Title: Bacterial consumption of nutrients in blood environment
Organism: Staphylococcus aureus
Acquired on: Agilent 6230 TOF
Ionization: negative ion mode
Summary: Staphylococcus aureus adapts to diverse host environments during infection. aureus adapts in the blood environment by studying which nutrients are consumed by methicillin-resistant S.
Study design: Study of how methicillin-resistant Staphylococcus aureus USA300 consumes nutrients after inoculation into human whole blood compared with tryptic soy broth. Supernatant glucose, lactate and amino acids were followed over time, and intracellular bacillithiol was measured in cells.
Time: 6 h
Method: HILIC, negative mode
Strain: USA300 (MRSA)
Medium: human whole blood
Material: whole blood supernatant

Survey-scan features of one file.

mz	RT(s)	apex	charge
1040.640	538	7.1e3	1
1140.579	538	5.9e3	-
862.692	538	5.9e3	-
670.766	538	1.3e4	-
822.714	538	1.1e4	1
338.868	538	6.2e3	-
1023.621	540	6.4e3	-
434.855	540	1.2e4	-
906.675	540	9.3e3	1
618.757	540	8.0e3	-
145.965	541	6.6e3	-
676.733	541	6.0e3	-
668.765	543	2.6e4	-
366.867	543	1.2e4	-
1023.604	543	6.4e3	-
904.675	544	1.4e4	-
870.656	544	6.6e3	-
752.727	545	2.3e4	-
754.727	545	1.2e4	-
1074.598	545	6.3e3	-
432.856	546	3.5e4	-
1018.657	547	1.8e4	-
852.664	547	1.5e4	-
940.644	547	1.3e4	1
518.817	547	1.2e4	-
534.790	547	1.1e4	-
744.719	547	7.2e3	-
718.718	547	6.0e3	-
770.706	548	1.2e4	-
990.636	549	8.0e3	-
1037.996	549	7.9e3	-
821.717	549	6.9e3	-
1020.597	549	6.1e3	-
912.640	549	6.1e3	-
448.829	550	3.2e4	-
380.842	550	2.3e4	-
836.688	550	2.0e4	-
920.652	550	1.5e4	-
700.714	550	1.4e4	1
838.690	550	1.2e4	-
